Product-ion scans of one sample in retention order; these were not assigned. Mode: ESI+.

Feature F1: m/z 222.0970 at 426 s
165.0737;138
166.0795;46
179.0880;79
180.0908;37
191.0855;53
205.0684;63
206.0993;128
207.1039;999
208.0994;46
208.1084;52

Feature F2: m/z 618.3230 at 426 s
177.1117;381
197.1279;305
384.2361;339
386.8108;534
427.1110;288
475.3019;381
512.7841;999
552.2721;686
582.4225;322
583.3061;356
589.3195;517
590.8318;508
609.3293;381
609.8131;448

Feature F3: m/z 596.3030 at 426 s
132.0055;463
264.2266;666
277.2097;463
354.9471;500
367.4007;629
369.2400;463
370.1301;999
383.2387;537
437.2429;481
451.0809;574
490.2293;426
505.3357;481
551.2913;481
567.2963;796

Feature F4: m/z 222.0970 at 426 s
165.0622;48
165.0745;102
166.0731;40
166.0797;91
178.0833;46
191.0718;90
192.0862;97
194.1031;44
206.0950;210
207.1024;999
207.1103;575
208.1026;40
208.1149;48
220.1255;45

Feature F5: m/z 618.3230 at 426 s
155.0710;650
191.1309;976
193.1111;836
309.2102;999
347.2193;766
425.2804;836
443.2248;720
495.8982;650
525.7539;650
561.2553;999
561.6570;813
589.3018;929
589.3218;766
591.1949;790

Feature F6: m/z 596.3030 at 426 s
105.0796;312
174.0670;323
209.0835;281
252.0548;260
317.1944;999
327.1252;593
362.1954;447
397.3145;739
398.0709;271
399.2016;489
417.0868;302
425.1168;291
526.3157;541
567.3101;291

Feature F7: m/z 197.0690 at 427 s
91.0594;32
95.0908;81
95.9824;38
101.0015;44
111.0265;61
112.0273;80
112.0377;76
140.0265;999
140.0349;490
141.0316;191
141.0428;152
152.0667;77
156.0774;44
156.9827;55

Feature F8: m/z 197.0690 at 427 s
58.9997;45
71.9994;56
91.0574;80
95.0546;104
97.9733;62
101.0061;91
113.0404;75
140.0290;999
141.0364;131
141.0447;43
141.0650;75
154.0377;61
165.0709;72
182.0926;79

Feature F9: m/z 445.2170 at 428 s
149.0174;194
200.1506;145
205.0509;176
268.1673;142
273.1732;367
345.1844;999
345.1995;623
346.1839;145
346.1964;145
353.0623;173
363.1526;145
405.1210;131
405.1504;142
411.1101;239

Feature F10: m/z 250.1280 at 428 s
117.0673;40
119.0897;31
121.0335;34
129.0717;31
205.1722;40
208.1094;75
219.1054;37
220.1115;92
221.1181;64
222.1318;55
235.1379;999
236.1348;32
250.1251;72

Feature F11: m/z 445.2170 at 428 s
149.0226;141
206.0868;99
207.0757;52
210.1485;47
233.9393;46
269.1179;67
273.1637;77
282.0029;55
345.1425;52
345.1924;999
390.1968;66
404.2014;69
428.1719;58
445.2141;105

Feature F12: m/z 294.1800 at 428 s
79.0529;321
95.0512;605
95.0875;481
115.0526;255
119.0872;394
123.0788;335
137.0537;321
137.0669;999
188.1552;430
207.0743;335
248.1730;241
249.0963;343
249.1404;270
277.1782;284

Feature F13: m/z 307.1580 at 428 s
124.0872;306
133.0993;336
160.1201;907
191.0939;275
191.1456;999
203.0959;489
204.8962;275
209.1281;265
209.2037;449
211.1551;296
220.0093;306
261.1400;306
273.1911;459
289.2348;744

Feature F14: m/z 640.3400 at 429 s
86.1021;233
157.1290;308
209.1207;558
309.0996;225
343.2500;400
393.1093;242
438.2232;341
445.2655;225
523.0016;316
602.3229;233
611.3419;999
611.8420;300
612.3034;657
631.3519;583

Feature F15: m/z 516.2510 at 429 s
112.1100;474
113.9951;440
164.1079;660
250.1327;474
268.2108;474
277.0606;864
283.2207;559
293.1999;694
307.1843;643
321.1642;491
325.0806;999
338.2201;931
487.2438;660
487.7581;474

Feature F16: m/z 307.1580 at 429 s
123.0864;267
126.1358;999
167.1191;327
195.1126;241
211.0845;293
225.1360;284
234.1280;310
257.1357;250
259.1073;413
262.1259;250
266.1568;233
266.1918;344
270.2198;233
289.2335;241

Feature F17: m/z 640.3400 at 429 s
97.0636;509
227.1390;999
256.9550;509
443.6696;622
447.0564;547
477.6938;490
493.9877;584
556.2799;754
578.0436;735
611.8201;509
611.8400;660
623.3192;528
631.3798;641
631.8708;811

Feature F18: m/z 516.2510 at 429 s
89.0536;356
95.0876;397
140.0642;561
227.1615;329
269.7945;411
273.0739;356
293.1588;329
352.7806;397
386.2126;465
403.2195;411
436.3673;397
454.2190;452
487.7524;999
507.2860;575

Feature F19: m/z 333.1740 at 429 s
81.0714;377
145.1089;355
163.0574;398
178.1317;418
186.0600;326
209.0071;999
224.1030;928
233.1394;377
251.1508;510
263.1544;357
270.2000;347
275.1506;337
288.0160;296
316.1838;357

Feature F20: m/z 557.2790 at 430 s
162.1216;472
253.0545;702
266.2282;715
276.1759;540
325.1247;607
329.1701;607
341.1018;553
374.6615;607
386.2026;877
499.7511;418
511.2474;459
539.2685;688
540.3497;513
550.2627;999

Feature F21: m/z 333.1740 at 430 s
97.0861;518
105.0402;537
145.0689;481
149.1030;573
171.0345;388
251.1484;426
252.1132;426
273.1773;518
274.1896;463
285.1357;999
288.0211;463
292.1658;832
298.1842;573
333.1761;722

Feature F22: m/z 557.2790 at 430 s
99.0816;661
215.1389;408
241.1407;563
278.8927;549
284.1278;633
297.1005;408
308.0768;464
316.1892;408
357.1808;520
427.6733;788
505.2159;999
523.2834;422
528.2696;647
529.2833;408

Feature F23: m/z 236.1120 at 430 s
81.0733;48
113.9479;34
159.0867;49
162.0435;30
176.0700;43
177.0840;75
207.1013;81
208.1058;36
208.1190;35
220.1104;56
221.1202;999
222.1269;112

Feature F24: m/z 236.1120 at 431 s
165.0723;35
207.0786;32
207.1012;31
207.1173;44
208.1104;47
220.1127;72
221.1213;999
222.1228;58

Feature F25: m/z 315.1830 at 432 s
132.0827;160
159.1175;113
160.1091;140
189.0051;312
189.1519;117
199.0973;265
200.1087;183
213.1661;265
298.1692;129
298.1954;152
298.2442;237
298.2552;999
298.2701;188
315.1809;235

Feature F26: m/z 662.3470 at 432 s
89.0644;433
284.0947;416
288.1120;683
331.2453;999
346.1188;583
406.2479;466
428.1748;416
458.1699;583
484.1497;500
493.0930;433
545.4094;983
603.3184;733
633.3503;416
634.3196;749

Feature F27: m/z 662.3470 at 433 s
169.0812;848
200.8716;829
215.1249;566
300.1803;735
350.2816;867
532.9117;452
559.4533;999
570.5703;547
576.2734;999
579.1317;584
581.9079;415
607.2540;584
623.6896;471
641.2925;452

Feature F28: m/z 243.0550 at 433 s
81.0739;88
93.0668;58
107.0596;61
157.1105;75
158.0883;52
179.0837;72
186.1369;92
193.1005;79
211.0595;987
212.0579;154
216.1486;85
226.0749;280
226.0844;999
227.0821;198

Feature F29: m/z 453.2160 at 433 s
70.0684;342
93.0714;386
139.0862;999
166.9632;383
201.8947;424
213.0504;698
268.1371;383
275.2028;438
281.1635;356
300.1433;356
332.1884;369
360.1815;438
373.1461;415
435.2447;465

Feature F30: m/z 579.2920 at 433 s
149.0960;285
257.1360;333
301.0722;285
308.1474;285
409.0362;452
447.7967;476
449.6600;999
461.9657;345
478.0377;309
484.7515;381
493.1978;381
543.2902;321
550.2930;321
571.2990;285

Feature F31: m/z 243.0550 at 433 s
161.0253;50
178.0856;43
187.1380;83
191.0824;43
200.1442;56
211.0520;332
211.0638;377
212.0602;148
215.1179;63
226.0835;999
226.1049;44
226.1225;63
227.0914;111
228.0942;49

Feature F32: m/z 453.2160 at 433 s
147.0453;540
148.9907;600
209.1239;559
211.0922;559
269.1962;999
281.1556;799
302.1419;600
339.0089;520
359.1905;899
364.6686;600
377.1785;559
417.1172;580
436.1607;540
441.8062;540

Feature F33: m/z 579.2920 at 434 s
105.0739;65
136.0745;65
274.1232;79
283.0818;68
284.2326;65
331.1462;109
349.1416;79
412.2038;90
439.1529;65
464.9791;68
510.1142;73
545.3116;68
562.3476;99
579.2935;999

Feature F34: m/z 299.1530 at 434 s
119.0658;500
121.0033;500
148.1161;999
153.0315;768
154.0566;500
185.1178;941
201.0918;576
213.1182;730
222.1414;557
240.1344;500
258.2173;595
281.2171;576
282.1509;826
285.1776;922

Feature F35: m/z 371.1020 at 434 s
85.0389;42
109.0644;40
141.0918;197
143.1096;39
151.0724;56
169.0883;58
212.2058;48
251.0888;999
252.0958;55
253.1906;202
253.2029;154
280.1949;64
289.1578;54
353.2364;45

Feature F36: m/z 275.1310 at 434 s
58.9952;174
95.0853;238
100.9948;238
109.0017;264
121.0656;234
121.0706;178
149.1333;264
150.0172;180
163.1017;193
187.1581;999
190.0744;193
193.0667;277
204.0746;193
235.1135;213

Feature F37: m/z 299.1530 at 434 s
109.0310;434
132.0941;449
154.0013;999
184.0748;680
194.1178;579
210.1018;434
210.1270;463
212.1545;521
243.1973;478
254.1612;478
270.2184;709
271.2114;941
281.2271;478
282.2210;565

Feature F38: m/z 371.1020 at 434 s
109.0639;85
141.0926;270
153.0532;77
169.0837;100
169.0919;81
200.0126;72
201.1461;131
251.0764;231
251.0893;999
251.1035;254
252.0962;81
253.1910;115
255.2153;74
343.2482;78

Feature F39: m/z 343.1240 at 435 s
149.0572;562
163.1085;325
174.0071;587
191.1051;312
200.0787;674
217.9953;350
230.0332;412
268.1693;337
283.2198;614
300.1954;999
302.0793;325
302.2160;512
313.0814;537
326.2682;312

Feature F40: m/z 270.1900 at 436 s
112.0825;318
155.0815;430
161.0914;201
183.1063;207
183.1276;279
185.1198;352
199.1462;212
210.1310;218
212.1489;340
229.1703;266
230.2432;418
241.1772;268
252.1726;620
252.1833;999

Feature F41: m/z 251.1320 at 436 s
93.0742;310
107.0836;333
109.0954;302
144.0934;294
152.0818;480
195.1005;403
195.1135;415
195.1199;455
208.1144;728
210.1271;356
222.1264;798
222.1426;341
236.1375;999
237.1507;294

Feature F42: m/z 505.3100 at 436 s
85.0671;411
112.1125;379
210.1543;553
227.1025;442
230.2581;458
242.1161;774
348.2190;553
359.7022;916
365.0848;999
369.3822;395
436.1796;947
465.0785;442
487.2403;395
502.2953;395

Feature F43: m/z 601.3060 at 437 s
123.1191;270
171.0984;282
253.1443;341
319.1104;294
347.1177;282
451.2563;294
465.1350;329
472.0653;329
514.1434;317
556.3588;623
572.2965;999
573.3249;364
584.3367;658
594.3268;494

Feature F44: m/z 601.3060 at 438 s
365.7508;862
389.2167;409
394.2179;454
423.7535;500
438.7733;999
450.2671;454
483.3056;409
502.1318;575
521.0447;484
538.2628;500
563.1537;424
567.3029;500
581.3006;575
592.3115;984

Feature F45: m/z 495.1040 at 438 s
201.0424;479
252.1342;347
267.1514;323
285.1830;419
309.1425;359
312.1316;335
347.1078;908
347.1183;999
353.2387;479
381.2979;359
426.8172;383
454.1968;431
466.7355;395
478.2476;718

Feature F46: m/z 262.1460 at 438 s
96.0611;170
101.9432;170
108.9669;240
109.9819;193
130.0596;170
146.0969;246
170.0995;175
221.1593;380
232.1063;257
246.0401;193
246.1152;570
247.1273;999
247.1430;762
262.1430;656

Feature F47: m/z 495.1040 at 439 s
109.1052;520
115.0770;479
218.9961;479
277.1389;915
284.1598;520
294.2751;853
296.1579;999
303.0973;853
324.1576;936
331.8036;479
357.2096;479
367.0518;604
425.2440;541
491.2835;520

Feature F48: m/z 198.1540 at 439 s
72.9826;47
72.9904;42
74.0635;81
83.0863;41
88.0765;151
91.0572;54
94.0870;74
116.1084;999
116.9742;50
143.0874;59
155.0813;49
156.0961;118
157.1051;54
169.0899;73

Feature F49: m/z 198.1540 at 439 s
53.9422;80
74.0612;142
79.0651;92
94.9454;130
100.0843;89
105.0677;86
106.9981;105
115.9900;139
116.1071;999
116.1161;139
116.9755;185
117.1142;160
141.0650;83
196.1174;123

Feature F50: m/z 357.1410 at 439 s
71.0527;691
105.0730;960
146.0697;461
173.9634;500
178.0999;576
181.0308;999
190.1326;519
194.1403;461
199.0755;480
273.1252;461
293.1660;461
317.1958;806
321.1266;480
340.1913;884

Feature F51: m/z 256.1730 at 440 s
79.0654;461
128.1428;197
184.1203;347
185.1176;214
198.1295;335
199.1366;999
200.1440;533
200.1497;245
211.0433;187
213.1475;466
227.1674;207
228.1730;194
238.1551;427
256.1722;204

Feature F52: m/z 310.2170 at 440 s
84.9654;228
95.0906;399
107.0910;155
123.1172;200
138.0558;322
147.1204;999
147.1325;294
157.1072;604
208.1547;189
223.0961;172
224.1064;200
228.0459;289
229.1050;323
293.2142;621

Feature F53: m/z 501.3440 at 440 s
130.0414;105
201.1095;132
253.2123;129
262.1714;441
262.1844;999
262.1959;354
263.1719;149
337.0807;185
337.0939;167
338.0851;111
378.1044;141
379.1332;114
419.2965;132
420.0824;126

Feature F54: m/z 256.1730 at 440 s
123.0503;361
171.1067;350
185.1250;335
199.1352;646
199.1444;759
212.1485;338
213.1473;772
213.1574;999
214.1632;327
221.1378;282
225.0957;445
227.1666;646
238.1608;327
241.1679;440

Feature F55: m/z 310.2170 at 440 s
79.0565;520
87.0640;367
93.0663;445
100.1158;999
119.0822;367
133.1070;663
147.1282;949
153.0252;316
161.1321;398
269.0755;347
280.2003;592
282.1463;337
292.2074;428
310.2176;428

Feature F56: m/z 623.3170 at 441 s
184.0754;293
200.1105;293
254.1277;229
363.1694;367
415.2451;238
438.3770;431
443.2410;248
487.2276;550
583.3265;248
589.8122;321
594.3035;999
594.7975;312
606.4838;248
616.3191;257

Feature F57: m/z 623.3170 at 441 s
309.1411;347
316.1219;333
342.1559;478
378.1880;637
396.1596;999
435.2010;376
494.2551;825
516.9952;333
537.1288;362
540.9708;319
543.0536;391
594.3140;347
599.3436;347
605.2724;347

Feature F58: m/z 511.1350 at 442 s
133.0474;33
150.0355;56
208.0664;35
265.1101;999
266.1063;80
266.1170;58
363.3875;31
387.2733;32
448.2813;45
453.1060;46

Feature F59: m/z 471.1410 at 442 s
149.0245;999
171.0445;96
185.1433;111
189.0585;640
189.0692;122
207.0699;736
247.1048;150
265.1124;124
297.0404;779
298.0462;268
355.0817;834
355.0934;415
356.1006;136
413.1185;132

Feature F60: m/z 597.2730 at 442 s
211.0950;276
224.1762;400
240.1142;255
334.1400;248
357.1991;373
384.6686;241
409.1852;999
437.2226;400
438.2174;276
458.2020;227
525.2654;379
541.2192;276
561.2383;358
579.2787;345

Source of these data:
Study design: Root exudates of about 19 cover crop species were profiled by untapped LC-MS/MS in data-dependent acquisition mode. Each species has about three replicates, alongside pooled QC and blank samples. The design supports comparing exudate profiles between species.
Run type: blank
Study: CoverCrop RootExudates LCMS/MS DDA
Tags: cover crops
MassIVE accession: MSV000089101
